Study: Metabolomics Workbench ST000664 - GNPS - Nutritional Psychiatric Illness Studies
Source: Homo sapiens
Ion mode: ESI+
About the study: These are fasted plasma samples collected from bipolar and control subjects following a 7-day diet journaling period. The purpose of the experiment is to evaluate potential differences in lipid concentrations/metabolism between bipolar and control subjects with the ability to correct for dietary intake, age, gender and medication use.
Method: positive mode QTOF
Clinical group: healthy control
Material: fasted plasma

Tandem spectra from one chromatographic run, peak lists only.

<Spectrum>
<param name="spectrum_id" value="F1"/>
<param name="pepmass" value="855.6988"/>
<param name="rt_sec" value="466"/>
<msms>
  <pt mz="184.0748" intensity="100"/>
  <pt mz="185.0807" intensity="10"/>
  <pt mz="787.6122" intensity="9"/>
  <pt mz="787.6426" intensity="11"/>
  <pt mz="787.6672" intensity="9"/>
  <pt mz="795.6010" intensity="9"/>
  <pt mz="795.6826" intensity="7"/>
  <pt mz="796.5583" intensity="14"/>
  <pt mz="796.6522" intensity="12"/>
  <pt mz="797.5983" intensity="56"/>
  <pt mz="797.6244" intensity="82"/>
  <pt mz="797.6595" intensity="14"/>
  <pt mz="797.6913" intensity="7"/>
  <pt mz="825.6251" intensity="25"/>
</msms>
</Spectrum>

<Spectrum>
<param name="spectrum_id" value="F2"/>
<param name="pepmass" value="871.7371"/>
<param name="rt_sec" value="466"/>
<msms>
  <pt mz="184.0745" intensity="18"/>
  <pt mz="813.6829" intensity="100"/>
  <pt mz="871.7391" intensity="13"/>
</msms>
</Spectrum>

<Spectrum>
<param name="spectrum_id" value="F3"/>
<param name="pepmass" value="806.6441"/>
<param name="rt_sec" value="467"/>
<msms>
  <pt mz="184.0724" intensity="48"/>
  <pt mz="385.2667" intensity="10"/>
  <pt mz="386.2886" intensity="8"/>
  <pt mz="392.2944" intensity="9"/>
  <pt mz="586.5867" intensity="12"/>
  <pt mz="586.6254" intensity="9"/>
  <pt mz="604.6065" intensity="24"/>
  <pt mz="665.5786" intensity="39"/>
  <pt mz="747.4828" intensity="14"/>
  <pt mz="748.6225" intensity="100"/>
  <pt mz="766.5492" intensity="8"/>
  <pt mz="777.1042" intensity="26"/>
  <pt mz="787.6921" intensity="6"/>
  <pt mz="804.0623" intensity="8"/>
</msms>
</Spectrum>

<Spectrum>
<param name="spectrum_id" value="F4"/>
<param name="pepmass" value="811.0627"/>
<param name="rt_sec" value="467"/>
<msms>
  <pt mz="184.0730" intensity="30"/>
  <pt mz="626.5835" intensity="7"/>
  <pt mz="627.5881" intensity="64"/>
  <pt mz="628.6039" intensity="4"/>
  <pt mz="750.5553" intensity="4"/>
  <pt mz="750.5871" intensity="8"/>
  <pt mz="751.5765" intensity="100"/>
  <pt mz="752.5678" intensity="10"/>
  <pt mz="752.6078" intensity="3"/>
  <pt mz="786.6047" intensity="4"/>
  <pt mz="787.6705" intensity="7"/>
</msms>
</Spectrum>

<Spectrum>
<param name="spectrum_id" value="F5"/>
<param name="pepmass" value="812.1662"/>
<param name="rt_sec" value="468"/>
<msms>
  <pt mz="184.0734" intensity="100"/>
  <pt mz="626.5842" intensity="12"/>
  <pt mz="627.5894" intensity="12"/>
  <pt mz="652.5966" intensity="12"/>
  <pt mz="750.5763" intensity="26"/>
  <pt mz="751.5815" intensity="21"/>
  <pt mz="752.5848" intensity="18"/>
  <pt mz="776.5953" intensity="22"/>
  <pt mz="777.5944" intensity="22"/>
  <pt mz="787.6686" intensity="62"/>
  <pt mz="788.6733" intensity="59"/>
  <pt mz="809.6437" intensity="83"/>
  <pt mz="810.6546" intensity="90"/>
  <pt mz="812.1728" intensity="21"/>
</msms>
</Spectrum>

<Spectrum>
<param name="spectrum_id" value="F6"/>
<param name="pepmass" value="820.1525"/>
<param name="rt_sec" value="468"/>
<msms>
  <pt mz="184.0737" intensity="5"/>
  <pt mz="264.2679" intensity="1"/>
  <pt mz="586.5937" intensity="2"/>
  <pt mz="604.6058" intensity="3"/>
  <pt mz="612.5995" intensity="3"/>
  <pt mz="630.6155" intensity="3"/>
  <pt mz="631.6370" intensity="2"/>
  <pt mz="636.6364" intensity="2"/>
  <pt mz="761.5740" intensity="2"/>
  <pt mz="762.6012" intensity="3"/>
  <pt mz="790.1069" intensity="2"/>
  <pt mz="790.6109" intensity="4"/>
  <pt mz="817.5091" intensity="2"/>
  <pt mz="820.1541" intensity="100"/>
</msms>
</Spectrum>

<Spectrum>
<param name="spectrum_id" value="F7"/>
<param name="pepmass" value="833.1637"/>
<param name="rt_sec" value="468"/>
<msms>
  <pt mz="184.0725" intensity="4"/>
  <pt mz="612.6093" intensity="4"/>
  <pt mz="613.6130" intensity="3"/>
  <pt mz="630.6192" intensity="4"/>
  <pt mz="631.6110" intensity="1"/>
  <pt mz="631.6326" intensity="1"/>
  <pt mz="670.6348" intensity="2"/>
  <pt mz="671.6398" intensity="1"/>
  <pt mz="774.6351" intensity="12"/>
  <pt mz="775.6415" intensity="9"/>
  <pt mz="792.5630" intensity="1"/>
  <pt mz="803.1326" intensity="1"/>
  <pt mz="803.6181" intensity="5"/>
  <pt mz="833.1585" intensity="100"/>
</msms>
</Spectrum>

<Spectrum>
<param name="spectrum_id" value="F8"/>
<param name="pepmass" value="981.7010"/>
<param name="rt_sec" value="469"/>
<msms>
  <pt mz="184.0739" intensity="14"/>
  <pt mz="787.6703" intensity="100"/>
  <pt mz="981.6972" intensity="21"/>
</msms>
</Spectrum>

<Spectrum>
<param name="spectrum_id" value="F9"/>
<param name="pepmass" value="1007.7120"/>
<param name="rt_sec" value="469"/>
<msms>
  <pt mz="184.0733" intensity="13"/>
  <pt mz="813.6862" intensity="100"/>
  <pt mz="1007.7103" intensity="21"/>
</msms>
</Spectrum>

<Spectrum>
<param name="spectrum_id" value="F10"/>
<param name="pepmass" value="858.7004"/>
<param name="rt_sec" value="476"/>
<msms>
  <pt mz="184.0740" intensity="10"/>
  <pt mz="800.6523" intensity="100"/>
  <pt mz="858.6964" intensity="21"/>
</msms>
</Spectrum>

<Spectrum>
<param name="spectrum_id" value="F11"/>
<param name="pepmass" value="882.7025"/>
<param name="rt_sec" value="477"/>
<msms>
  <pt mz="184.0740" intensity="11"/>
  <pt mz="824.6511" intensity="100"/>
  <pt mz="882.6915" intensity="22"/>
</msms>
</Spectrum>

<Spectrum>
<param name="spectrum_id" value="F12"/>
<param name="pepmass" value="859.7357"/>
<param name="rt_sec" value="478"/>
<msms>
  <pt mz="184.0743" intensity="18"/>
  <pt mz="801.6823" intensity="100"/>
  <pt mz="859.7346" intensity="16"/>
</msms>
</Spectrum>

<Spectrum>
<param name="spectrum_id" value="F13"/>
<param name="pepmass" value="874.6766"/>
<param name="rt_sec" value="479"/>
<msms>
  <pt mz="184.0742" intensity="20"/>
  <pt mz="815.5956" intensity="3"/>
  <pt mz="815.6964" intensity="5"/>
  <pt mz="816.6888" intensity="84"/>
  <pt mz="874.6697" intensity="100"/>
</msms>
</Spectrum>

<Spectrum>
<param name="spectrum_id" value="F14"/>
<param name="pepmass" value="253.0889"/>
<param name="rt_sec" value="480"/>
<msms>
  <pt mz="59.0634" intensity="40"/>
  <pt mz="116.9684" intensity="69"/>
  <pt mz="134.9791" intensity="6"/>
  <pt mz="195.0366" intensity="100"/>
  <pt mz="253.0906" intensity="10"/>
</msms>
</Spectrum>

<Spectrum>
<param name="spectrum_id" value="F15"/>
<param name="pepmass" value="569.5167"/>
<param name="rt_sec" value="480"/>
<msms>
  <pt mz="175.1450" intensity="5"/>
  <pt mz="195.0298" intensity="6"/>
  <pt mz="239.2403" intensity="4"/>
  <pt mz="313.2711" intensity="35"/>
  <pt mz="313.3009" intensity="5"/>
  <pt mz="448.9830" intensity="14"/>
  <pt mz="449.0085" intensity="3"/>
  <pt mz="509.0012" intensity="4"/>
  <pt mz="509.0235" intensity="8"/>
  <pt mz="551.4774" intensity="18"/>
  <pt mz="551.5012" intensity="100"/>
  <pt mz="551.5267" intensity="22"/>
  <pt mz="551.5572" intensity="11"/>
  <pt mz="552.5652" intensity="4"/>
</msms>
</Spectrum>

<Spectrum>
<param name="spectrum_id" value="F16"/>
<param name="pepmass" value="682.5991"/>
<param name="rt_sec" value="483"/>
<msms>
  <pt mz="70.0686" intensity="4"/>
  <pt mz="88.0766" intensity="100"/>
  <pt mz="282.2817" intensity="5"/>
  <pt mz="369.3555" intensity="4"/>
  <pt mz="496.2654" intensity="4"/>
  <pt mz="497.2584" intensity="4"/>
  <pt mz="497.2848" intensity="4"/>
  <pt mz="553.3383" intensity="11"/>
  <pt mz="577.5723" intensity="10"/>
  <pt mz="609.3973" intensity="18"/>
  <pt mz="646.6108" intensity="24"/>
  <pt mz="647.5864" intensity="5"/>
  <pt mz="664.6251" intensity="58"/>
  <pt mz="665.4626" intensity="69"/>
</msms>
</Spectrum>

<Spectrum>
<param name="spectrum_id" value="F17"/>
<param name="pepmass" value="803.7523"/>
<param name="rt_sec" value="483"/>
<msms>
  <pt mz="125.0000" intensity="3"/>
  <pt mz="184.0739" intensity="100"/>
  <pt mz="185.0768" intensity="39"/>
  <pt mz="186.0779" intensity="15"/>
  <pt mz="785.6793" intensity="10"/>
  <pt mz="801.1176" intensity="6"/>
</msms>
</Spectrum>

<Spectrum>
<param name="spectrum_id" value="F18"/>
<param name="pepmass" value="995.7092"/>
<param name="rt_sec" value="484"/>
<msms>
  <pt mz="184.0739" intensity="14"/>
  <pt mz="801.6834" intensity="100"/>
  <pt mz="995.7133" intensity="22"/>
</msms>
</Spectrum>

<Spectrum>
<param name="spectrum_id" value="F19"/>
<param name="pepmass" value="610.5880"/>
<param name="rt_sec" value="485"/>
<msms>
  <pt mz="59.0624" intensity="45"/>
  <pt mz="193.1964" intensity="4"/>
  <pt mz="221.0820" intensity="5"/>
  <pt mz="283.2653" intensity="12"/>
  <pt mz="311.2545" intensity="54"/>
  <pt mz="313.2712" intensity="33"/>
  <pt mz="326.3050" intensity="4"/>
  <pt mz="337.2687" intensity="13"/>
  <pt mz="337.3050" intensity="4"/>
  <pt mz="339.2874" intensity="20"/>
  <pt mz="430.9565" intensity="6"/>
  <pt mz="575.4745" intensity="18"/>
  <pt mz="575.5098" intensity="100"/>
  <pt mz="593.5044" intensity="7"/>
</msms>
</Spectrum>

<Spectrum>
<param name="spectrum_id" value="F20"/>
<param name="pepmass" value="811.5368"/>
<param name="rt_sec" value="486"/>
<msms>
  <pt mz="184.0733" intensity="48"/>
  <pt mz="217.0176" intensity="46"/>
  <pt mz="262.2527" intensity="11"/>
  <pt mz="263.2561" intensity="8"/>
  <pt mz="613.6085" intensity="9"/>
  <pt mz="617.5089" intensity="100"/>
  <pt mz="628.6080" intensity="3"/>
  <pt mz="630.6210" intensity="5"/>
  <pt mz="631.6211" intensity="34"/>
  <pt mz="649.6299" intensity="5"/>
  <pt mz="752.5872" intensity="16"/>
  <pt mz="793.6724" intensity="89"/>
  <pt mz="811.5331" intensity="32"/>
</msms>
</Spectrum>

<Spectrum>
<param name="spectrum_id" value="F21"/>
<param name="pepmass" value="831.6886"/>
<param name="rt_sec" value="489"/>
<msms>
  <pt mz="184.0733" intensity="16"/>
  <pt mz="185.0785" intensity="1"/>
  <pt mz="186.0789" intensity="1"/>
  <pt mz="650.6466" intensity="1"/>
  <pt mz="651.6461" intensity="6"/>
  <pt mz="668.6569" intensity="2"/>
  <pt mz="669.6583" intensity="14"/>
  <pt mz="773.6133" intensity="1"/>
  <pt mz="773.6530" intensity="1"/>
  <pt mz="813.6920" intensity="1"/>
  <pt mz="823.6576" intensity="1"/>
  <pt mz="824.6833" intensity="1"/>
  <pt mz="825.6675" intensity="1"/>
  <pt mz="831.6978" intensity="100"/>
</msms>
</Spectrum>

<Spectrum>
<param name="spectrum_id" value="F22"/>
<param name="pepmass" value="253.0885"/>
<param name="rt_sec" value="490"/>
<msms>
  <pt mz="59.0635" intensity="44"/>
  <pt mz="116.9690" intensity="75"/>
  <pt mz="134.9784" intensity="8"/>
  <pt mz="195.0375" intensity="100"/>
  <pt mz="253.0915" intensity="10"/>
</msms>
</Spectrum>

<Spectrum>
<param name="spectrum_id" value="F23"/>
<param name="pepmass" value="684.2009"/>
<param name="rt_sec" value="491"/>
<msms>
  <pt mz="73.0503" intensity="1"/>
  <pt mz="147.0683" intensity="2"/>
  <pt mz="207.0325" intensity="2"/>
  <pt mz="221.0836" intensity="6"/>
  <pt mz="266.9975" intensity="3"/>
  <pt mz="281.0511" intensity="4"/>
  <pt mz="341.0178" intensity="20"/>
  <pt mz="355.0692" intensity="13"/>
  <pt mz="359.0207" intensity="1"/>
  <pt mz="400.9803" intensity="2"/>
  <pt mz="429.0886" intensity="33"/>
  <pt mz="474.9934" intensity="1"/>
  <pt mz="684.2036" intensity="100"/>
</msms>
</Spectrum>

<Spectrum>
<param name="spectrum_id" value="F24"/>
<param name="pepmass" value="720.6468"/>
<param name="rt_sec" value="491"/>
<msms>
  <pt mz="100.1129" intensity="23"/>
  <pt mz="184.0715" intensity="4"/>
  <pt mz="263.2538" intensity="3"/>
  <pt mz="369.3578" intensity="3"/>
  <pt mz="579.5080" intensity="3"/>
  <pt mz="579.5374" intensity="26"/>
  <pt mz="585.5725" intensity="4"/>
  <pt mz="602.5810" intensity="3"/>
  <pt mz="603.5920" intensity="18"/>
  <pt mz="603.6167" intensity="3"/>
  <pt mz="621.6011" intensity="7"/>
  <pt mz="660.4929" intensity="5"/>
  <pt mz="660.5201" intensity="4"/>
  <pt mz="720.6448" intensity="100"/>
</msms>
</Spectrum>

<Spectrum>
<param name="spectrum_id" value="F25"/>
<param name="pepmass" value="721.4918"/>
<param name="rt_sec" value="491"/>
<msms>
  <pt mz="59.0626" intensity="32"/>
  <pt mz="100.1129" intensity="81"/>
  <pt mz="101.1165" intensity="13"/>
  <pt mz="184.0735" intensity="16"/>
  <pt mz="370.3583" intensity="7"/>
  <pt mz="451.2223" intensity="10"/>
  <pt mz="580.5345" intensity="100"/>
  <pt mz="604.5883" intensity="34"/>
  <pt mz="604.6281" intensity="6"/>
  <pt mz="621.6019" intensity="5"/>
  <pt mz="622.5946" intensity="8"/>
  <pt mz="661.4999" intensity="15"/>
  <pt mz="719.2218" intensity="16"/>
  <pt mz="719.3462" intensity="10"/>
</msms>
</Spectrum>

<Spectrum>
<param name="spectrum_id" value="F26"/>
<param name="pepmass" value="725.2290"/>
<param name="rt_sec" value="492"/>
<msms>
  <pt mz="59.0636" intensity="11"/>
  <pt mz="426.9992" intensity="3"/>
  <pt mz="427.0175" intensity="16"/>
  <pt mz="445.0244" intensity="7"/>
  <pt mz="603.0176" intensity="12"/>
  <pt mz="603.0410" intensity="9"/>
  <pt mz="621.0347" intensity="42"/>
  <pt mz="639.0558" intensity="3"/>
  <pt mz="643.5248" intensity="68"/>
  <pt mz="664.9890" intensity="6"/>
  <pt mz="665.0490" intensity="3"/>
  <pt mz="665.5004" intensity="3"/>
  <pt mz="666.4728" intensity="8"/>
  <pt mz="725.2274" intensity="100"/>
</msms>
</Spectrum>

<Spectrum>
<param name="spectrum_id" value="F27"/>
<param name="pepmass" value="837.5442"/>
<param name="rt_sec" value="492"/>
<msms>
  <pt mz="217.0176" intensity="6"/>
  <pt mz="643.5247" intensity="31"/>
  <pt mz="654.6141" intensity="49"/>
  <pt mz="778.6076" intensity="100"/>
</msms>
</Spectrum>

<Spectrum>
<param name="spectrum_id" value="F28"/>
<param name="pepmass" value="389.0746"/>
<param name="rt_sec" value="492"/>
<msms>
  <pt mz="116.9687" intensity="29"/>
  <pt mz="134.9783" intensity="4"/>
  <pt mz="195.0369" intensity="100"/>
  <pt mz="371.0553" intensity="20"/>
</msms>
</Spectrum>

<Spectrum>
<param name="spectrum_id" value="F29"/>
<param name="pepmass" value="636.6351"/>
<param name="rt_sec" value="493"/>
<msms>
  <pt mz="59.0620" intensity="16"/>
  <pt mz="250.2588" intensity="4"/>
  <pt mz="264.2670" intensity="15"/>
  <pt mz="325.3138" intensity="3"/>
  <pt mz="337.2713" intensity="17"/>
  <pt mz="339.2873" intensity="23"/>
  <pt mz="430.3720" intensity="4"/>
  <pt mz="472.9882" intensity="6"/>
  <pt mz="600.6107" intensity="5"/>
  <pt mz="601.5168" intensity="35"/>
  <pt mz="618.6154" intensity="35"/>
  <pt mz="618.6580" intensity="5"/>
  <pt mz="619.5390" intensity="15"/>
  <pt mz="636.6362" intensity="100"/>
</msms>
</Spectrum>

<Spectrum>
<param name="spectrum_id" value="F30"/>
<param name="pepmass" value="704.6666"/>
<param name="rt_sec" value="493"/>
<msms>
  <pt mz="59.0628" intensity="11"/>
  <pt mz="184.0734" intensity="4"/>
  <pt mz="185.0747" intensity="1"/>
  <pt mz="262.2545" intensity="1"/>
  <pt mz="628.5877" intensity="1"/>
  <pt mz="628.6092" intensity="2"/>
  <pt mz="646.6096" intensity="2"/>
  <pt mz="702.4111" intensity="1"/>
  <pt mz="704.6634" intensity="100"/>
</msms>
</Spectrum>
